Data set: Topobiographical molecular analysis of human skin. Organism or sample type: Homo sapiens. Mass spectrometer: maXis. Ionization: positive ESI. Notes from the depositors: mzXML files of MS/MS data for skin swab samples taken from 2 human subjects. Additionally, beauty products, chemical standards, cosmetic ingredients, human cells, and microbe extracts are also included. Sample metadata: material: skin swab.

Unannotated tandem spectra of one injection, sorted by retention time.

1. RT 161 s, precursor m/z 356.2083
m/z	rel_int
356.204	999
354.188	741
340.212	54
336.183	73
322.201	41
265.175	49
247.170	48
228.123	47
189.111	43
93.072	39

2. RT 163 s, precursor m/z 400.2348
m/z	rel_int
400.230	999
398.216	398
398.163	90
380.203	70
372.246	59
284.196	52
266.135	52
261.157	63
183.097	66
152.144	54

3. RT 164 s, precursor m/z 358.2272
m/z	rel_int
358.222	112
356.203	999
340.213	143
322.199	176
283.192	109
265.179	170
249.180	88
247.169	167
240.160	131
163.074	229

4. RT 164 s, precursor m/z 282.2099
m/z	rel_int
282.206	999
267.168	60
264.199	52
245.141	52
237.105	62
225.113	79
220.067	54
219.154	56
128.062	52
96.079	148

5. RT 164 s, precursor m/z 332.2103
m/z	rel_int
316.211	415
314.194	322
298.200	511
296.182	999
280.191	399
223.170	338
221.154	306
203.142	476
187.147	306
149.059	297

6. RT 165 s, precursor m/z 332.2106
m/z	rel_int
316.210	380
298.201	348
296.185	999
280.188	231
241.180	275
230.142	273
223.168	470
221.153	502
205.159	412
187.149	213

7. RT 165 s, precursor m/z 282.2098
m/z	rel_int
282.206	999
243.236	62
225.108	63
210.116	54
205.116	45
123.043	51
121.103	53
107.082	45
107.047	45
96.080	76

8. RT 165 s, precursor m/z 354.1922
m/z	rel_int
354.190	999
352.176	87
336.184	110
334.157	58
333.193	42
301.108	42
279.158	64
213.072	41
162.031	41
137.061	42

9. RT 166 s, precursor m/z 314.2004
m/z	rel_int
312.180	229
296.186	624
239.163	999
221.153	618
203.141	182
175.149	160
161.134	149
151.038	306
149.060	312
121.100	215

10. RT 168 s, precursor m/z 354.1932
m/z	rel_int
352.177	999
338.194	338
336.175	784
334.181	384
279.151	938
205.094	354
188.067	415
185.117	338
110.096	354
109.103	384

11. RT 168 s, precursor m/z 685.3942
m/z	rel_int
502.109	87
359.163	83
357.207	110
356.209	336
355.189	203
354.188	999
352.173	166
338.202	80
279.150	110
127.040	77

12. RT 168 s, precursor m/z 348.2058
m/z	rel_int
330.190	177
312.218	154
296.181	57
294.169	47
284.188	155
266.178	85
237.186	68
209.154	61
186.117	246
185.115	999

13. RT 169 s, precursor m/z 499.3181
m/z	rel_int
499.311	999
497.296	105
496.266	73
344.100	69
182.053	132
181.050	199
167.090	122
167.070	64
156.076	246
110.071	260

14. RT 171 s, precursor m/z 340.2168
m/z	rel_int
340.213	999
324.219	182
322.204	154
266.174	158
265.178	150
247.171	178
240.154	206
163.076	182
154.088	129
115.053	158

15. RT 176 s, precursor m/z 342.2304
m/z	rel_int
340.211	999
322.203	115
267.185	104
254.178	104
249.184	104
240.159	136
231.170	189
213.162	106
163.077	163
105.071	115

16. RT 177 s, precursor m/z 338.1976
m/z	rel_int
338.194	999
336.177	489
320.184	152
287.156	66
265.179	71
262.135	84
247.170	68
164.100	68
135.106	74
123.083	68

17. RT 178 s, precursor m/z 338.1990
m/z	rel_int
336.178	999
322.200	236
320.182	503
318.167	362
316.065	197
265.180	212
262.138	189
255.123	189
248.094	212
196.101	220

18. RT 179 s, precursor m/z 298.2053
m/z	rel_int
280.190	424
257.247	269
254.175	269
240.160	533
223.171	295
205.159	752
188.152	267
187.148	999
161.133	278
147.118	293

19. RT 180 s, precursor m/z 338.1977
m/z	rel_int
336.178	999
323.191	168
322.211	226
320.182	670
301.175	213
281.184	161
247.170	316
175.031	161
163.110	213
113.097	155

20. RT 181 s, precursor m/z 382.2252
m/z	rel_int
380.195	847
365.219	337
305.095	282
275.004	271
249.140	250
248.140	999
210.113	250
185.112	250
150.066	261
132.956	304

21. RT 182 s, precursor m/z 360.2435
m/z	rel_int
342.226	632
340.212	312
326.232	460
324.216	999
308.221	329
249.183	329
240.159	388
230.136	434
163.074	519
107.085	329

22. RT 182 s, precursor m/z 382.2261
m/z	rel_int
380.204	999
364.249	214
345.254	198
325.192	285
248.136	198
209.114	214
185.115	222
137.057	182
136.078	182
110.073	182

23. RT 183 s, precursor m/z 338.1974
m/z	rel_int
338.193	999
336.178	259
321.187	61
320.182	355
318.169	67
294.209	90
263.167	57
247.172	74
142.097	59
121.099	57

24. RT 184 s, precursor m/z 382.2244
m/z	rel_int
382.220	999
380.202	104
366.189	13
362.246	15
362.193	19
327.233	16
326.231	22
308.226	18
307.191	15
222.086	14

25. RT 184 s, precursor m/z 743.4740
m/z	rel_int
740.461	39
385.240	196
384.235	752
383.224	244
382.220	999
380.204	53
363.254	47
362.252	66
309.203	38
251.197	34

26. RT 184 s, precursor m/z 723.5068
m/z	rel_int
382.217	204
363.257	490
362.253	999
361.240	156
360.239	384
342.229	252
326.231	652
324.220	363
308.221	156
109.103	180

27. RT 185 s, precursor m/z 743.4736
m/z	rel_int
386.233	22
385.240	150
384.235	724
383.225	243
382.220	999
381.205	30
380.206	55
362.253	52
309.207	21
307.186	28

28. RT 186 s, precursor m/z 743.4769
m/z	rel_int
385.236	212
384.236	969
383.222	227
382.220	999
381.206	47
380.205	111
364.213	45
362.257	67
309.204	50
307.189	46

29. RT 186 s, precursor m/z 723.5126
m/z	rel_int
406.220	156
363.260	382
362.253	999
360.238	200
344.243	230
342.225	154
326.234	408
324.219	150
251.200	148
95.085	128

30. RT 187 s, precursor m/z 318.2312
m/z	rel_int
300.218	177
298.198	186
283.210	301
282.205	999
207.175	278
189.163	297
177.161	120
165.128	92
123.112	132
107.051	154
